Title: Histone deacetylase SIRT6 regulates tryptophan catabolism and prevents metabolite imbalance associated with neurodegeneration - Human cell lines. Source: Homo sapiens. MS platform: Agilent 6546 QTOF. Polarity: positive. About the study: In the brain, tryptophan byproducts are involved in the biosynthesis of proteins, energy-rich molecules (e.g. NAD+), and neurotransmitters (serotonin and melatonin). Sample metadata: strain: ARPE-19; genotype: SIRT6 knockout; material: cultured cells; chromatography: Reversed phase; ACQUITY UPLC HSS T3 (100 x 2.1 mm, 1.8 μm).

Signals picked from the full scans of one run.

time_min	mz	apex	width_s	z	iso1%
1.88	702.990	2.2e5	5	1	20
1.88	681.008	1.9e5	6	1	20
1.90	130.050	6.8e6	6	1	6
1.90	113.021	4.8e5	6	1	4
1.90	428.036	4.8e5	6	1	14
1.90	135.003	3.6e5	6	-	-
1.90	147.076	3.5e5	29	1	7
1.90	873.034	2.2e5	6	1	27
1.90	895.016	1.6e5	6	1	25
1.92	344.059	3.7e6	5	1	14
1.92	322.076	1.5e6	5	1	13
1.92	508.002	8.4e5	10	1	12
1.92	366.040	5.8e5	6	1	14
1.92	360.032	5.3e5	5	1	14
1.92	665.127	3.8e5	5	1	26
1.92	388.022	1.7e5	8	1	15
1.92	851.052	1.6e5	5	1	29
1.94	305.098	1.3e6	5	1	13
1.94	118.123	7.4e5	6	1	8
1.94	343.053	4.4e5	6	-	-
1.94	648.148	2.7e5	5	-	-
1.94	631.169	2.4e5	4	-	-
1.96	327.080	2.7e6	6	1	14
1.96	212.053	2.5e6	6	1	9
1.96	190.071	7.1e5	5	1	9
1.96	148.060	6.1e5	34	1	6
1.96	228.027	5.0e5	5	-	-
1.96	349.061	4.8e5	5	1	13
1.96	401.116	3.8e5	4	-	-
1.96	255.097	3.4e5	5	1	14
1.98	184.073	1.2e6	31	1	6
1.98	258.110	3.5e5	30	1	11
1.98	766.063	2.8e5	6	1	26
1.98	744.081	1.7e5	6	1	26
2.00	261.087	2.3e5	34	1	10
2.02	484.276	6.9e5	8	1	25
2.02	242.642	2.3e5	6	2	29
2.02	206.055	2.1e5	18	1	6
2.07	80.948	4.0e5	10	-	-
2.07	146.117	3.2e5	6	1	8
2.09	217.068	8.1e5	6	1	9
2.09	64.016	6.2e5	9	1	3
2.11	244.092	1.4e6	5	1	11
2.11	266.074	5.5e5	5	-	-
2.11	487.177	5.4e5	5	1	22
2.11	194.048	4.5e5	5	1	7
2.11	112.050	4.3e5	5	-	-
2.11	167.092	3.2e5	6	-	-
2.11	256.081	2.2e5	5	-	-
2.11	282.048	1.7e5	5	-	-
2.13	348.070	9.3e5	5	1	13
2.13	708.079	7.3e5	5	1	27
2.13	141.066	5.2e5	6	1	7
2.13	269.124	5.2e5	6	1	14
2.13	136.062	3.2e5	5	-	-
2.13	370.052	1.6e5	5	-	-
2.15	160.133	7.7e6	5	1	9
2.15	686.098	3.4e6	6	1	23
2.15	332.562	2.2e6	6	2	31
2.15	101.003	9.3e5	6	-	-
2.15	686.599	4.9e5	5	-	-
2.15	697.088	3.1e5	5	2	52
2.15	178.086	1.7e5	9	1	13
2.17	664.118	1.5e7	5	1	25
2.17	675.107	1.2e6	5	2	53
2.17	196.100	2.6e5	4	-	-
2.17	239.106	2.6e5	23	1	11
2.17	189.123	2.2e5	9	1	10
2.19	118.087	2.4e7	5	1	7
2.19	72.081	3.4e6	5	1	5
2.19	123.055	1.1e6	13	1	7
2.19	192.159	6.8e5	5	1	11
2.19	146.092	5.9e5	4	-	-
2.19	203.139	4.5e5	4	-	-
2.19	148.097	2.9e5	5	-	-
2.19	145.037	2.7e5	6	1	7
2.19	217.129	2.1e5	5	-	-
2.19	361.182	1.7e5	5	-	-
2.21	338.101	1.9e6	8	1	14
2.21	971.198	3.0e5	4	1	38
2.21	293.134	2.2e5	5	-	-
2.23	204.124	2.3e7	6	1	12
2.23	308.092	2.1e7	8	1	13
2.23	182.081	7.3e6	6	1	9
2.23	150.058	4.5e6	6	1	6
2.23	615.174	3.0e6	6	1	25
2.23	170.081	8.6e5	8	1	9
2.23	920.241	5.7e5	6	1	40
2.23	645.184	4.5e5	5	1	26
2.23	176.055	2.4e5	9	1	8
2.23	219.133	2.4e5	6	1	12
2.23	156.076	1.9e5	8	1	8
2.23	133.032	1.8e5	6	-	-
2.23	248.149	1.7e5	8	1	15
2.23	576.171	1.6e5	6	-	-
2.23	320.090	1.6e5	6	1	14
2.25	613.159	3.0e6	8	1	25
2.25	637.155	6.2e5	8	1	25
2.25	307.150	4.5e5	6	-	-
2.25	284.098	3.8e5	8	1	13
2.25	269.087	3.1e5	5	1	13
2.25	165.054	2.6e5	6	1	10
2.25	629.159	2.0e5	6	1	30
2.25	687.194	1.9e5	5	1	33
2.25	261.144	1.8e5	6	1	14
2.25	942.223	1.8e5	6	1	46
2.25	612.180	1.6e5	6	-	-
2.25	136.075	1.6e5	8	-	-
2.27	86.096	6.4e6	9	-	-
2.27	307.083	1.3e6	9	2	28
2.27	380.112	9.9e5	6	1	16
2.27	635.140	6.3e5	8	1	27
2.27	453.171	1.6e5	6	1	20
2.30	330.073	2.0e6	9	1	14
2.30	198.037	5.3e5	10	1	7
2.30	346.046	3.2e5	8	1	14
2.30	130.050	3.1e5	10	1	7
2.30	344.058	2.0e5	8	1	15
2.30	215.016	1.9e5	9	1	7
2.30	152.032	1.7e5	10	-	-
2.32	241.154	1.2e6	9	1	13
2.32	184.073	3.3e5	88	-	-
2.32	242.063	3.2e5	5	-	-
2.32	352.054	2.4e5	10	1	13
2.34	229.154	1.0e6	5	1	13
2.34	116.070	4.1e5	73	-	-
2.34	162.112	4.1e5	5	1	9
2.34	203.139	2.9e5	6	-	-
2.36	147.076	8.4e5	6	1	6
2.36	154.047	7.4e5	5	-	-
2.36	263.160	3.9e5	6	1	15
2.36	169.058	3.4e5	6	-	-
2.36	132.065	2.9e5	5	1	11
2.36	271.092	2.0e5	6	1	14
2.36	278.170	1.9e5	5	-	-
2.40	132.104	3.9e7	16	-	-
2.40	133.106	9.9e6	8	1	8
2.40	154.084	1.2e6	8	1	8
2.40	87.100	5.8e5	8	1	3
2.40	176.065	4.3e5	8	1	7
2.40	176.037	3.9e5	8	1	8
2.40	263.196	3.2e5	6	1	14
2.40	285.178	2.2e5	5	1	16
2.40	170.058	1.9e5	8	1	18
2.42	205.068	3.0e5	63	1	8
2.42	260.149	1.8e5	6	-	-
2.44	282.191	3.3e5	5	-	-
2.44	162.997	1.6e5	6	-	-
2.46	173.078	9.9e5	5	1	8
2.46	215.139	4.3e5	5	1	12
2.46	101.023	1.7e5	6	-	-
2.48	262.165	1.8e6	5	1	14
2.48	241.154	1.2e6	5	-	-
2.48	329.041	3.3e5	6	1	13
2.48	185.042	3.2e5	6	-	-
2.50	212.074	8.9e5	6	1	11
2.50	148.060	3.8e5	73	-	-
2.53	168.063	4.8e5	6	1	8
2.53	146.081	4.7e5	6	1	10
2.53	203.139	2.8e5	6	-	-
2.55	218.139	1.5e7	8	1	11
2.59	350.101	4.8e5	6	1	16
2.59	250.959	3.9e5	5	1	9
2.59	481.153	3.0e5	6	1	23
2.63	189.123	3.9e5	6	1	10
2.65	262.164	7.5e5	6	1	14
2.65	221.092	5.6e5	6	1	13
2.67	203.008	1.6e5	5	-	-
2.69	122.096	5.0e5	6	1	10
2.69	80.948	2.1e5	44	-	-
2.76	271.074	9.8e5	13	1	13
2.80	239.105	1.9e5	184	-	-
2.86	217.154	3.8e5	6	1	13
2.92	469.105	1.7e5	8	1	23
2.96	230.138	1.2e6	6	1	13
2.98	100.112	9.9e5	6	1	7
2.98	247.128	3.1e5	6	1	14
3.03	551.966	1.9e5	86	1	15
3.09	402.093	1.6e5	6	1	16
3.11	157.083	2.6e5	6	-	-
3.11	194.048	2.4e5	6	1	8
3.11	259.092	2.0e5	5	1	14
3.11	311.123	1.7e5	8	1	20
3.11	216.030	1.6e5	8	1	7
3.19	115.039	8.4e6	6	1	6
3.19	155.031	1.7e6	6	1	6
3.19	133.049	1.6e6	6	1	6
3.19	87.044	1.3e6	6	1	5
3.19	309.055	1.0e6	6	1	12
3.19	177.013	8.3e5	6	1	6
3.19	140.068	5.2e5	8	1	6
3.19	331.037	3.0e5	6	1	14
3.19	692.955	2.2e5	8	1	25
3.19	206.055	1.6e5	13	1	8
3.24	199.057	2.0e5	6	1	9
3.26	367.149	9.5e5	6	1	19
3.32	99.044	3.6e5	5	1	6
3.32	139.036	2.4e5	6	1	6
3.34	394.127	8.3e5	8	1	17
3.36	240.102	7.8e5	5	1	17
